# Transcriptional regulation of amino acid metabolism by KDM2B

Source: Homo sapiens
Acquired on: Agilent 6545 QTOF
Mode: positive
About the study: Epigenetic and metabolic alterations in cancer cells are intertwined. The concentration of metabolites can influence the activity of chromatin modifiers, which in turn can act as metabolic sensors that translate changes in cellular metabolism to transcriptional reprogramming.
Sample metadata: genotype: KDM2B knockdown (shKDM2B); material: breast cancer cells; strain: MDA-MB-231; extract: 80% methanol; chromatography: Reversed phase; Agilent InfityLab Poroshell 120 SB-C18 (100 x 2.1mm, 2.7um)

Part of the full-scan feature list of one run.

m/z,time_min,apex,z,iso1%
193.9867,3.83,1.7e5,-,-
194.1172,3.84,5.2e5,-,-
149.0119,3.86,7.7e5,-,-
594.2616,3.86,2.3e5,-,-
468.6990,3.86,1.5e5,2,62
459.6927,3.86,1.5e5,2,34
304.1494,3.86,1.5e5,-,-
248.1484,3.88,1.6e5,-,-
144.0652,3.91,1.1e6,-,-
289.0482,3.91,1.5e5,-,-
235.1105,3.92,3.7e5,1,22
125.0388,3.92,1.5e5,-,-
376.1706,3.92,1.4e5,-,-
143.0700,3.96,2.0e5,-,-
239.1269,3.96,1.4e5,-,-
266.0103,3.97,1.0e6,1,9
94.0416,3.97,8.2e5,-,-
237.0861,3.97,7.4e5,1,14
549.1549,3.97,3.4e5,1,52
714.2332,3.97,2.9e5,1,54
385.0838,3.97,2.2e5,-,-
151.0750,3.97,1.8e5,-,-
306.0807,3.97,1.7e5,-,-
95.0494,3.98,1.2e6,-,-
91.0546,3.98,7.9e5,-,-
250.0382,3.98,7.1e5,-,-
430.0814,3.98,5.7e5,1,44
93.0702,3.98,4.9e5,-,-
211.1437,3.98,4.3e5,-,-
247.6333,3.98,3.8e5,-,-
109.0649,3.98,3.7e5,-,-
311.0078,3.98,2.8e5,-,-
105.0701,3.98,2.3e5,-,-
494.2604,3.98,2.1e5,-,-
369.1107,3.98,1.6e5,-,-
283.0129,3.98,1.6e5,-,-
534.1897,3.98,1.4e5,-,-
90.0553,3.99,2.2e5,-,-
293.1161,3.99,1.9e5,-,-
148.0754,3.99,1.5e5,-,-
332.1803,4.04,1.6e5,1,26
120.9807,4.05,2.1e5,-,-
246.1442,4.05,1.5e5,-,-
122.0964,4.06,1.1e6,-,-
211.1069,4.06,3.1e5,-,-
434.1210,4.10,1.0e6,1,17
206.1017,4.11,2.7e5,-,-
234.1332,4.11,2.1e5,-,-
260.1600,4.11,1.6e5,-,-
265.1212,4.12,5.7e5,1,12
232.1538,4.13,8.8e5,1,10
263.0950,4.13,8.5e5,-,-
114.0662,4.13,3.1e5,-,-
376.1705,4.13,1.6e5,-,-
221.0917,4.14,1.6e5,-,-
102.9704,4.18,2.7e5,-,-
310.1273,4.18,2.3e5,1,21
564.3471,4.20,5.7e5,2,57
104.1071,4.20,4.5e5,-,-
114.0913,4.20,3.3e5,-,-
158.1535,4.22,1.6e5,-,-
295.1284,4.23,6.9e5,1,19
187.0074,4.23,5.4e5,-,-
311.1229,4.23,3.5e5,1,18
251.0769,4.25,1.9e5,-,-
192.0863,4.26,1.5e5,-,-
160.0963,4.28,2.2e5,-,-
281.1485,4.29,7.8e5,1,13
261.1439,4.29,2.9e5,-,-
247.1283,4.30,6.6e5,-,-
439.1814,4.30,5.7e5,1,24
436.7149,4.33,2.9e5,2,50
333.1908,4.35,2.5e5,-,-
331.1249,4.39,1.6e5,2,33
260.1602,4.41,1.3e6,1,12
434.1211,4.41,2.8e5,1,19
483.1203,4.41,2.0e5,1,14
254.0684,4.42,1.9e5,-,-
352.6938,4.46,7.9e5,2,36
223.1067,4.48,3.4e5,-,-
130.1589,4.48,1.5e5,-,-
90.0553,4.49,3.0e5,-,-
310.0884,4.49,2.3e5,-,-
242.0994,4.50,1.2e6,1,10
202.1070,4.50,1.2e6,-,-
319.0341,4.50,1.1e6,-,-
290.1751,4.50,7.6e5,-,-
320.0425,4.50,5.4e5,1,14
184.0963,4.50,4.5e5,-,-
245.1169,4.50,4.4e5,-,-
492.1378,4.50,2.6e5,1,41
422.2484,4.50,2.4e5,-,-
461.2090,4.50,2.4e5,-,-
307.1854,4.50,2.0e5,-,-
304.0692,4.50,1.9e5,-,-
367.1869,4.50,1.9e5,1,13
309.0052,4.50,1.7e5,-,-
305.0548,4.50,1.5e5,-,-
335.1779,4.51,1.4e5,1,26
189.1229,4.58,9.7e5,-,-
194.0070,4.59,2.7e5,-,-
90.0917,4.61,1.7e5,-,-
188.1278,4.61,1.5e5,-,-
180.1588,4.63,6.5e5,-,-
240.1797,4.63,4.9e5,-,-
212.1487,4.63,4.4e5,-,-
158.0960,4.63,1.5e5,-,-
152.1279,4.64,9.8e5,-,-
135.1014,4.64,5.4e5,-,-
302.1955,4.64,3.7e5,1,18
243.1334,4.65,9.1e5,1,14
449.2230,4.68,1.4e5,1,25
382.1964,4.73,5.8e5,1,20
191.1535,4.73,1.7e5,-,-
111.0440,4.73,1.6e5,-,-
295.0768,4.76,2.2e5,-,-
483.1203,4.76,1.5e5,1,20
274.1750,4.78,1.5e5,1,12
332.1803,4.80,1.5e5,1,14
208.0632,4.81,2.0e5,-,-
239.1053,4.82,1.9e5,-,-
146.1171,4.83,6.8e5,-,-
206.1017,4.83,4.3e5,1,10
231.1698,4.83,2.7e5,-,-
191.1455,4.83,1.8e5,-,-
290.1700,4.83,1.6e5,-,-
203.1383,4.88,1.5e5,-,-
235.1106,4.90,1.1e6,1,11
412.7104,4.90,5.2e5,2,43
158.0960,4.94,1.4e5,-,-
234.1332,4.95,2.2e5,-,-
252.6360,4.97,3.5e5,2,21
504.2656,4.97,3.0e5,1,20
143.0699,4.97,1.7e5,-,-
191.1455,4.97,1.7e5,-,-
180.1589,4.99,1.3e6,-,-
135.1011,4.99,1.2e6,-,-
224.1659,4.99,2.5e5,-,-
111.0440,4.99,1.6e5,-,-
260.1600,5.01,6.0e5,1,15
245.0586,5.01,2.2e5,-,-
387.2709,5.01,1.7e5,1,22
146.1171,5.07,2.5e5,-,-
197.1281,5.08,1.7e5,-,-
113.0597,5.09,3.2e5,-,-
243.1819,5.11,2.6e5,2,28
205.0025,5.11,2.0e5,-,-
127.9790,5.11,1.6e5,-,-
367.1485,5.12,5.4e5,1,19
450.7736,5.13,1.5e5,2,47
300.8511,5.14,2.7e5,3,53
165.1119,5.15,2.1e5,-,-
204.1223,5.15,2.0e5,-,-
158.1535,5.15,1.6e5,-,-
294.6747,5.15,1.5e5,-,-
200.0914,5.19,1.7e5,-,-
294.1441,5.20,8.8e5,-,-
144.0803,5.21,6.8e5,-,-
227.0782,5.21,6.4e5,1,14
305.0209,5.21,5.8e5,1,17
304.0132,5.21,5.4e5,-,-
336.0397,5.21,1.7e5,1,22
258.0076,5.21,1.4e5,-,-
158.0834,5.22,5.1e5,-,-
289.0486,5.22,4.5e5,1,13
250.1544,5.22,3.0e5,-,-
162.9906,5.22,2.9e5,-,-
295.1647,5.24,5.0e5,1,16
223.1073,5.24,2.5e5,-,-
136.0213,5.26,3.4e5,-,-
179.0631,5.27,9.9e5,-,-
117.1022,5.27,6.5e5,-,-
231.1698,5.27,4.5e5,-,-
288.1951,5.27,3.3e5,-,-
112.1121,5.27,1.4e5,-,-
216.1952,5.28,1.5e5,-,-
127.0387,5.29,3.7e5,-,-
338.2042,5.31,4.7e5,3,48
292.1742,5.31,2.4e5,1,13
229.1175,5.31,2.0e5,-,-
506.8037,5.31,1.8e5,2,58
428.7474,5.32,2.7e5,2,54
306.1541,5.33,1.5e5,-,-
274.1752,5.34,1.1e6,1,11
234.0789,5.34,4.9e5,-,-
347.1914,5.34,4.2e5,-,-
506.2262,5.35,1.5e5,-,-
111.0804,5.35,1.4e5,-,-
222.0788,5.37,1.1e6,1,9
144.0651,5.37,1.1e6,-,-
253.1206,5.37,9.6e5,1,10
190.0529,5.37,2.1e5,-,-
167.1539,5.37,1.5e5,-,-
192.0682,5.38,9.8e5,-,-
433.3306,5.38,2.0e5,-,-
419.3152,5.39,1.1e6,1,29
324.0925,5.39,7.9e5,1,11
136.0614,5.39,7.1e5,-,-
464.3720,5.39,5.5e5,1,27
338.1082,5.39,3.4e5,-,-
323.0961,5.39,2.4e5,-,-
177.9800,5.39,2.2e5,-,-
172.0320,5.39,1.8e5,-,-
103.0867,5.39,1.6e5,-,-
316.2260,5.39,1.5e5,-,-
340.0867,5.40,1.8e5,1,16
296.0806,5.41,1.2e6,1,9
213.1590,5.42,1.7e5,-,-
109.1013,5.42,1.5e5,-,-
281.1127,5.44,1.3e6,1,15
503.7342,5.44,1.8e5,2,44
152.1279,5.46,4.1e5,-,-
180.1589,5.46,3.6e5,-,-
310.1486,5.46,1.7e5,1,19
192.0648,5.48,5.1e5,-,-
424.2073,5.48,2.9e5,1,18
268.1033,5.50,1.8e5,-,-
277.1180,5.51,5.0e5,-,-
270.1541,5.53,1.7e5,-,-
256.1746,5.55,1.2e6,1,10
239.1485,5.55,1.1e6,1,9
118.0861,5.55,3.9e5,-,-
284.2056,5.55,3.3e5,-,-
125.0388,5.55,2.1e5,-,-
155.0697,5.55,1.4e5,-,-
1094.1914,5.57,2.6e5,2,67
1094.4439,5.57,2.3e5,-,-
875.7562,5.57,2.3e5,-,-
262.1643,5.57,1.9e5,-,-
875.5543,5.58,1.8e5,-,-
332.1802,5.59,3.0e5,1,14
272.6410,5.59,2.4e5,2,34
160.0424,5.61,7.5e5,-,-
377.1846,5.63,8.9e5,1,13
234.0788,5.63,2.6e5,-,-
393.1799,5.65,1.0e6,1,18
390.1858,5.67,1.4e5,-,-
258.6621,5.68,4.7e5,2,32
263.1416,5.70,3.4e5,-,-
279.1363,5.71,5.7e5,1,15
478.7512,5.71,2.6e5,2,41
486.7487,5.72,4.0e5,2,51
204.1225,5.77,2.0e5,-,-
269.0948,5.78,6.1e5,1,12
353.8651,5.79,2.3e5,3,57
216.1226,5.79,1.7e5,-,-
103.1313,5.79,1.7e5,-,-
530.2957,5.79,1.7e5,2,57
295.1646,5.80,1.8e5,1,18
155.1064,5.80,1.5e5,-,-
181.0284,5.82,1.8e5,-,-
247.0740,5.84,1.7e5,-,-
421.2543,5.85,2.6e5,1,22
262.1645,5.86,2.4e5,1,16
167.1063,5.86,1.7e5,-,-
160.1328,5.87,4.3e5,-,-
129.0909,5.87,3.9e5,-,-
120.0805,5.87,3.5e5,-,-
161.9809,5.87,3.5e5,-,-
168.9797,5.87,2.0e5,-,-
308.8982,5.87,1.4e5,-,-
187.9705,5.87,1.4e5,-,-
166.9845,5.89,5.9e5,-,-
185.9735,5.89,4.3e5,-,-
194.0070,5.89,3.7e5,-,-
205.9874,5.89,3.1e5,-,-
191.9714,5.89,2.7e5,-,-
168.0074,5.89,1.9e5,-,-
184.9852,5.89,1.6e5,-,-
676.3565,5.90,2.8e5,2,67
302.1593,5.92,1.8e5,-,-
524.9574,5.92,1.5e5,3,88
216.1952,5.92,1.4e5,-,-
453.2574,5.96,1.6e5,2,47
218.1379,5.97,2.2e5,-,-
143.1064,5.97,2.1e5,-,-
136.9892,6.00,1.2e6,-,-
596.9814,6.00,1.6e5,3,90
105.0337,6.02,6.7e5,-,-
225.1230,6.02,3.3e5,-,-
149.9971,6.02,2.0e5,-,-
457.2518,6.04,1.6e5,2,58
265.1540,6.05,1.6e5,-,-
264.1434,6.06,2.1e5,-,-
103.0867,6.07,3.2e5,-,-
644.3363,6.09,2.3e5,1,35
248.1484,6.11,3.5e5,-,-
354.1747,6.16,2.0e5,1,13
184.9852,6.16,1.4e5,-,-
172.0057,6.18,6.4e5,-,-
424.1701,6.18,4.1e5,1,21
493.2735,6.18,2.0e5,2,50
533.7795,6.19,4.6e5,2,64
254.1013,6.19,1.8e5,-,-
338.1703,6.22,9.1e5,1,16
136.0616,6.22,2.4e5,-,-
221.5766,6.28,2.4e5,-,-
295.1283,6.29,1.1e6,1,16
329.1485,6.29,2.6e5,1,29
314.1798,6.29,2.0e5,1,14
328.2321,6.29,1.9e5,-,-
304.1746,6.30,4.2e5,1,15
283.1747,6.30,3.7e5,-,-
185.0802,6.30,1.6e5,-,-
257.1487,6.31,7.2e5,-,-
236.6652,6.31,3.4e5,2,22
358.1956,6.31,2.9e5,1,21
260.1484,6.31,2.7e5,-,-
230.1382,6.31,2.0e5,-,-
245.1851,6.34,2.3e5,-,-
466.5175,6.36,1.9e5,-,-
520.2380,6.37,2.9e5,2,45
466.2666,6.37,1.8e5,2,61
261.1261,6.38,7.7e5,-,-
263.1416,6.38,5.1e5,-,-
293.1525,6.38,3.6e5,-,-
104.0708,6.38,2.7e5,-,-
349.1940,6.38,1.6e5,-,-
279.1904,6.39,1.3e6,1,12
260.1293,6.39,1.1e6,-,-
259.1333,6.39,2.5e5,-,-
202.1070,6.39,1.9e5,-,-
907.4866,6.39,1.5e5,1,48
172.0320,6.42,1.8e5,-,-
786.1642,6.43,2.5e5,1,29
158.0122,6.43,1.7e5,-,-
409.2080,6.45,6.0e5,1,26
336.1571,6.47,1.8e5,-,-
701.3339,6.51,5.2e5,2,71
341.1156,6.52,1.9e5,1,20
158.0960,6.54,1.9e5,-,-
295.6678,6.55,3.4e5,2,38
260.1485,6.55,3.1e5,-,-
364.7019,6.55,2.6e5,2,44
116.0706,6.56,9.1e5,-,-
180.1015,6.57,1.7e5,-,-
661.9990,6.60,3.4e5,3,99
235.1798,6.61,5.3e5,-,-
332.2062,6.61,5.2e5,1,17
304.1746,6.61,5.1e5,1,14
91.0393,6.61,2.8e5,-,-
276.1437,6.61,2.6e5,-,-
251.6648,6.63,1.0e6,2,29
197.0802,6.63,5.2e5,-,-
502.3219,6.63,3.1e5,1,23
392.1801,6.64,1.1e6,1,25
540.2770,6.67,1.5e5,2,61
313.1207,6.67,1.5e5,-,-
632.7971,6.69,7.6e5,2,71
528.2870,6.69,3.7e5,-,-
528.0364,6.69,3.4e5,2,55
703.7143,6.69,3.3e5,3,108
442.5923,6.71,9.1e5,3,61
663.3861,6.71,2.5e5,2,77
301.1867,6.73,4.6e5,2,24
332.1374,6.73,4.1e5,1,15
190.1069,6.73,3.6e5,-,-
276.1437,6.73,3.0e5,-,-
287.0800,6.74,8.4e5,-,-
430.2647,6.74,2.6e5,1,18
814.3339,6.74,2.3e5,1,46
224.1276,6.74,1.4e5,-,-
169.0855,6.75,4.3e5,-,-
109.0648,6.75,1.9e5,-,-
197.0058,6.75,1.9e5,-,-
415.2288,6.75,1.5e5,-,-
104.1072,6.76,8.1e5,-,-
153.0907,6.81,2.7e5,-,-
216.1591,6.81,2.4e5,-,-
682.3305,6.82,1.2e6,2,68
220.1175,6.82,8.8e5,1,9
194.1172,6.82,4.5e5,-,-
111.0805,6.82,3.4e5,-,-
529.2960,6.84,1.6e5,1,23
593.8599,6.87,1.7e5,2,60
396.2425,6.87,1.5e5,-,-
290.1586,6.88,1.0e6,1,15
358.2060,6.88,2.9e5,1,22
327.2000,6.89,4.3e5,1,14
457.1115,6.89,3.5e5,1,23
372.2587,6.89,2.2e5,1,21
689.3402,6.89,1.5e5,2,91
320.2058,6.90,2.5e5,-,-
332.2062,6.92,3.5e5,-,-
262.1645,6.95,6.1e5,1,13
280.1751,6.95,1.4e5,-,-
194.1744,6.96,9.9e5,-,-
166.1434,6.96,6.3e5,-,-
243.1334,6.96,2.3e5,-,-
131.1065,6.97,2.7e5,-,-
219.1120,6.99,9.9e5,-,-
202.0858,6.99,2.5e5,-,-
461.2553,7.00,1.5e5,2,66
276.1797,7.01,3.4e5,-,-
180.0803,7.01,2.8e5,-,-
640.1335,7.02,3.2e5,-,-
799.6635,7.02,3.2e5,2,57
639.9324,7.02,2.6e5,-,-
799.4115,7.02,2.5e5,2,115
639.7307,7.02,1.8e5,1,30
